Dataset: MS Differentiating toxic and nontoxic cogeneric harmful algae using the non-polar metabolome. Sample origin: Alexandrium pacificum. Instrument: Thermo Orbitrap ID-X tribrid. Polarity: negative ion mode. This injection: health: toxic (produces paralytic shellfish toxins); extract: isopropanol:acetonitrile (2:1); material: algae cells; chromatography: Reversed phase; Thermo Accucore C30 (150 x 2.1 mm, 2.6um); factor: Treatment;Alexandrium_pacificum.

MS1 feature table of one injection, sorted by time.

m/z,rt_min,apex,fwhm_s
461.195,0.88,4.7e5,8
417.177,0.88,4.7e5,7
269.140,0.88,4.5e5,7
533.262,0.88,4.4e5,7
323.150,0.88,4.4e5,7
241.108,0.88,4.2e5,8
519.201,0.88,4.1e5,7
559.275,0.88,4.0e5,14
535.233,0.88,3.9e5,8
347.171,0.88,3.9e5,9
433.208,0.88,3.6e5,6
475.256,0.88,3.6e5,11
339.145,0.88,3.6e5,8
353.197,0.88,3.6e5,14
531.246,0.88,3.6e5,8
465.227,0.88,3.2e5,10
199.098,0.88,2.8e5,8
447.216,0.88,2.8e5,9
563.262,0.88,2.7e5,7
385.166,0.88,2.7e5,6
535.196,0.88,2.7e5,6
481.222,0.88,2.7e5,9
573.254,0.88,2.7e5,6
195.103,0.88,2.6e5,8
707.343,0.88,2.6e5,11
561.247,0.88,2.5e5,6
245.140,0.88,2.5e5,9
547.269,0.88,2.4e5,9
585.254,0.88,2.4e5,3
475.175,0.88,2.4e5,7
303.181,0.88,2.3e5,6
599.270,0.88,2.3e5,7
607.289,0.88,2.2e5,4
409.187,0.88,2.1e5,6
402.221,0.88,2.0e5,10
433.245,0.88,2.0e5,8
403.161,0.88,2.0e5,7
481.204,0.88,2.0e5,6
295.155,0.88,1.9e5,9
641.318,0.88,1.9e5,14
389.182,0.89,7.0e5,7
299.150,0.89,7.0e5,8
445.208,0.89,6.8e5,9
417.213,0.89,6.7e5,7
447.224,0.89,6.5e5,7
457.208,0.89,6.2e5,8
375.202,0.89,5.5e5,7
355.176,0.89,5.4e5,9
503.251,0.89,5.4e5,10
427.198,0.89,5.3e5,8
271.156,0.89,4.6e5,8
461.240,0.89,4.5e5,10
389.218,0.89,4.5e5,9
325.166,0.89,4.1e5,9
439.234,0.89,4.0e5,11
227.129,0.89,4.0e5,8
497.276,0.89,3.7e5,18
483.224,0.89,3.7e5,8
361.187,0.89,3.6e5,8
429.177,0.89,3.5e5,7
453.213,0.89,3.5e5,9
473.203,0.89,3.4e5,7
527.251,0.89,3.4e5,9
255.124,0.89,3.3e5,8
497.240,0.89,3.2e5,10
495.238,0.89,3.0e5,7
449.232,0.89,3.0e5,7
379.189,0.89,2.8e5,7
629.317,0.89,2.8e5,13
363.202,0.89,2.7e5,6
205.840,0.89,2.7e5,7
388.206,0.89,2.7e5,5
253.145,0.89,2.6e5,8
411.166,0.89,2.5e5,7
479.242,0.89,2.4e5,6
461.203,0.89,2.4e5,7
217.108,0.89,2.3e5,7
613.286,0.89,2.2e5,8
493.242,0.89,2.1e5,3
631.333,0.89,2.0e5,13
627.302,0.89,2.0e5,12
255.161,0.90,7.9e5,9
415.234,0.90,7.2e5,11
331.176,0.90,7.0e5,8
383.207,0.90,6.6e5,10
517.267,0.90,6.5e5,10
493.222,0.90,5.7e5,7
515.251,0.90,5.6e5,9
513.272,0.90,5.5e5,13
435.216,0.90,5.0e5,9
359.207,0.90,4.3e5,11
477.227,0.90,4.2e5,9
259.156,0.90,4.1e5,7
541.267,0.90,3.9e5,12
391.189,0.90,3.8e5,7
587.270,0.90,3.8e5,8
323.186,0.90,3.7e5,10
549.249,0.90,3.5e5,7
477.235,0.90,3.5e5,9
575.270,0.90,3.4e5,8
367.176,0.90,3.4e5,8
499.219,0.90,3.4e5,10
503.206,0.90,3.2e5,7
1009.705,0.90,3.2e5,4
395.208,0.90,3.2e5,12
275.114,0.90,3.1e5,9
489.227,0.90,3.0e5,7
617.318,0.90,3.0e5,9
575.307,0.90,3.0e5,14
613.323,0.90,3.0e5,13
165.837,0.90,3.0e5,3
213.113,0.90,3.0e5,8
391.197,0.90,2.8e5,7
601.323,0.90,2.7e5,19
565.278,0.90,2.7e5,8
395.171,0.90,2.6e5,7
281.140,0.90,2.4e5,8
409.223,0.90,2.4e5,15
163.840,0.90,2.3e5,4
531.238,0.90,2.2e5,6
502.275,0.90,2.1e5,11
451.234,0.90,1.8e5,13
301.166,0.91,7.8e5,8
215.129,0.91,7.1e5,7
285.171,0.91,6.4e5,10
471.224,0.91,5.8e5,8
529.267,0.91,5.3e5,12
411.203,0.91,4.9e5,9
527.287,0.91,4.7e5,14
689.404,0.91,4.1e5,7
311.150,0.91,3.9e5,8
345.191,0.91,3.9e5,8
653.427,0.91,3.8e5,8
242.176,0.91,3.5e5,4
491.243,0.91,3.3e5,10
555.280,0.91,3.1e5,9
469.208,0.91,2.8e5,8
419.229,0.91,2.3e5,6
589.322,0.91,2.3e5,8
401.218,0.91,8.1e5,10
241.145,0.91,7.7e5,7
327.181,0.91,7.2e5,9
487.256,0.91,5.9e5,14
441.213,0.91,5.9e5,9
309.135,0.91,5.8e5,9
485.240,0.91,5.7e5,12
543.282,0.91,5.5e5,14
455.229,0.91,5.1e5,9
469.245,0.91,4.8e5,13
573.291,0.91,4.2e5,14
531.282,0.91,4.1e5,12
589.286,0.91,3.5e5,10
495.261,0.91,3.4e5,14
489.271,0.91,3.3e5,10
547.277,0.91,3.2e5,8
381.192,0.91,3.1e5,10
585.291,0.91,3.1e5,9
561.291,0.91,3.0e5,10
627.338,0.91,2.9e5,10
569.260,0.91,2.8e5,7
603.302,0.91,2.6e5,12
317.197,0.91,2.5e5,10
423.203,0.91,2.5e5,7
673.344,0.91,2.5e5,10
573.328,0.91,2.3e5,16
293.140,0.91,2.2e5,5
430.253,0.91,2.1e5,12
419.221,0.91,2.0e5,12
485.276,0.92,5.8e5,15
499.256,0.92,5.0e5,13
459.260,0.92,4.5e5,10
545.298,0.92,4.2e5,13
339.181,0.92,4.1e5,11
467.229,0.92,3.6e5,9
571.312,0.92,3.5e5,12
273.171,0.92,3.5e5,8
403.234,0.92,3.5e5,5
559.312,0.92,3.3e5,14
555.317,0.92,3.2e5,20
615.338,0.92,2.9e5,14
239.129,0.92,2.7e5,8
569.296,0.92,2.7e5,15
643.333,0.92,2.0e5,13
356.216,0.92,2.0e5,10
518.270,0.92,2.0e5,6
685.344,0.92,1.6e5,9
427.234,0.93,7.7e5,22
343.212,0.93,7.6e5,10
350.126,0.93,4.6e5,7
287.187,0.93,4.5e5,10
381.228,0.93,4.3e5,15
174.956,0.93,3.8e5,27
571.275,0.93,3.8e5,11
503.287,0.93,2.7e5,14
525.235,0.93,1.9e5,5
699.360,0.93,1.6e5,3
547.314,0.93,1.5e5,9
221.082,0.94,5.7e5,7
599.307,0.94,2.7e5,13
497.222,0.94,2.1e5,6
671.365,0.94,2.0e5,12
365.197,0.94,1.8e5,4
671.328,0.94,1.8e5,10
385.169,0.94,1.6e5,3
312.190,0.94,1.5e5,6
509.239,0.94,1.5e5,4
493.258,0.94,1.4e5,10
373.223,0.95,7.7e5,13
397.223,0.95,6.3e5,13
445.245,0.95,6.2e5,12
411.239,0.95,5.9e5,20
511.256,0.95,4.0e5,13
557.296,0.95,3.7e5,15
453.250,0.95,3.6e5,17
541.303,0.95,3.5e5,20
417.250,0.95,3.4e5,11
300.190,0.95,2.7e5,8
481.245,0.95,2.4e5,9
411.185,0.95,1.6e5,3
465.250,0.95,1.6e5,10
429.250,0.96,7.1e5,13
449.150,0.96,6.8e5,9
471.261,0.96,6.8e5,15
387.185,0.96,5.7e5,6
515.287,0.96,4.8e5,14
425.218,0.96,4.7e5,21
473.276,0.96,4.5e5,15
529.303,0.96,4.3e5,19
423.185,0.96,3.3e5,9
345.228,0.96,3.0e5,17
539.287,0.96,2.9e5,13
583.312,0.96,2.5e5,16
657.349,0.96,2.2e5,9
173.436,0.96,2.2e5,14
249.153,0.96,2.2e5,5
459.297,0.96,1.9e5,15
625.359,0.96,1.6e5,22
549.285,0.96,1.6e5,9
673.380,0.96,1.4e5,5
523.256,0.96,1.4e5,2
389.254,0.96,1.3e5,4
560.279,0.96,1.1e5,7
501.271,0.97,5.5e5,14
565.315,0.97,5.1e5,8
401.254,0.97,4.5e5,14
694.462,0.97,4.4e5,11
487.292,0.97,4.3e5,15
329.197,0.97,4.1e5,15
483.261,0.97,4.0e5,16
367.212,0.97,3.3e5,15
269.122,0.97,3.1e5,5
611.343,0.97,2.0e5,10
597.291,0.97,1.9e5,14
505.258,0.97,1.8e5,11
486.280,0.97,1.7e5,16
475.292,0.97,1.7e5,13
447.252,0.97,1.4e5,12
281.176,0.98,4.3e5,9
387.239,0.98,3.3e5,15
564.321,0.98,2.7e5,6
597.328,0.98,2.5e5,19
340.221,0.98,2.3e5,12
213.150,0.98,2.3e5,9
493.245,0.98,2.3e5,8
235.134,0.98,2.2e5,8
267.161,0.98,2.1e5,8
581.333,0.98,1.9e5,15
701.375,0.98,1.6e5,10
484.300,0.98,1.2e5,32
542.306,0.98,1.2e5,12
489.308,0.98,1.2e5,8
683.429,0.99,4.0e5,11
467.266,0.99,3.4e5,13
423.239,0.99,2.5e5,10
661.338,0.99,2.0e5,14
435.243,0.99,1.6e5,5
643.370,0.99,1.6e5,18
456.269,0.99,1.5e5,13
374.226,0.99,1.4e5,10
683.365,0.99,1.3e5,9
640.331,1.00,7.2e5,7
719.406,1.00,6.6e5,6
499.292,1.00,3.9e5,24
1093.763,1.00,3.8e5,6
589.334,1.00,3.1e5,6
373.202,1.00,1.6e5,9
631.297,1.00,1.4e5,3
512.296,1.00,1.2e5,13
537.308,1.00,1.2e5,23
443.265,1.01,6.7e5,18
441.250,1.01,5.3e5,18
1127.723,1.01,2.4e5,2
643.295,1.01,2.4e5,13
363.194,1.01,2.3e5,11
1101.708,1.01,1.9e5,4
451.271,1.01,1.6e5,20
684.433,1.02,1.8e5,7
160.976,1.02,1.7e5,5
420.251,1.02,1.6e5,8
465.287,1.02,1.3e5,4
622.359,1.02,1.3e5,8
721.403,1.02,4.4e5,6
213.056,1.02,3.4e5,6
585.328,1.02,3.1e5,19
414.258,1.02,2.8e5,14
525.308,1.02,2.7e5,27
431.265,1.02,2.5e5,15
433.236,1.02,2.5e5,8
567.317,1.02,2.0e5,15
561.327,1.02,1.8e5,9
428.274,1.02,1.5e5,22
653.354,1.02,1.2e5,11
167.837,1.02,1.2e5,8
1080.750,1.02,1.1e5,4
369.228,1.03,7.4e5,18
301.202,1.03,7.1e5,9
397.260,1.03,6.4e5,31
457.281,1.03,6.3e5,17
371.244,1.03,6.2e5,15
455.266,1.03,6.0e5,17
329.233,1.03,5.2e5,13
513.308,1.03,4.1e5,24
511.292,1.03,3.7e5,18
1009.705,1.03,3.7e5,5
483.297,1.03,3.6e5,35
191.108,1.03,3.5e5,7
569.333,1.03,2.8e5,35
501.308,1.03,2.5e5,26
400.242,1.03,2.5e5,10
270.180,1.03,2.0e5,8
581.296,1.03,1.6e5,11
488.295,1.03,1.4e5,3
425.255,1.04,5.3e5,18
409.260,1.04,3.8e5,23
391.179,1.04,3.7e5,13
395.244,1.04,3.2e5,17
531.319,1.04,2.3e5,12
587.343,1.04,2.0e5,19
641.354,1.04,1.8e5,18
393.228,1.04,1.3e5,8
472.300,1.04,1.3e5,20
258.180,1.04,1.3e5,7
287.223,1.04,1.2e5,8
413.255,1.05,8.1e5,20
439.270,1.05,4.5e5,22
543.319,1.05,3.1e5,22
359.244,1.05,2.8e5,15
545.334,1.05,1.8e5,22
613.359,1.05,1.7e5,39
1079.747,1.05,1.5e5,7
305.176,1.05,1.4e5,12
427.270,1.06,6.0e5,25
469.281,1.06,6.0e5,18
437.201,1.06,3.2e5,12
481.281,1.06,3.2e5,18
398.263,1.06,1.9e5,13
351.217,1.06,1.9e5,15
644.287,1.06,1.8e5,7
523.292,1.06,1.5e5,14
669.385,1.06,1.3e5,39
417.286,1.06,1.2e5,15
257.176,1.07,6.8e5,10
471.297,1.07,4.7e5,29
1156.625,1.07,4.5e5,7
1067.702,1.07,4.4e5,11
571.348,1.07,2.5e5,38
655.335,1.07,2.2e5,14
601.359,1.07,1.6e5,34
417.205,1.07,1.3e5,11
165.837,1.07,1.2e5,7
645.310,1.08,3.6e5,18
652.319,1.08,3.2e5,10
429.286,1.08,2.2e5,34
766.297,1.08,1.5e5,5
642.290,1.09,5.8e5,9
315.218,1.09,4.5e5,10
295.192,1.09,3.0e5,12
437.255,1.09,2.3e5,22
163.840,1.09,1.2e5,6
160.975,1.09,1.1e5,15
638.354,1.10,1.8e5,15
709.359,1.10,1.3e5,3
1103.679,1.10,1.2e5,20
227.165,1.10,1.2e5,10
493.318,1.11,3.2e5,10
384.247,1.11,2.2e5,24
445.281,1.11,2.2e5,15
843.467,1.11,2.0e5,6
1115.715,1.11,1.9e5,9
219.103,1.11,1.9e5,7
473.313,1.11,1.6e5,19
639.374,1.11,1.4e5,51
365.233,1.12,2.2e5,17
807.490,1.12,1.5e5,8
551.324,1.12,1.3e5,11
293.176,1.13,3.5e5,8
557.333,1.13,2.9e5,28
515.324,1.13,2.4e5,34
300.226,1.13,1.4e5,4
595.348,1.13,1.4e5,28
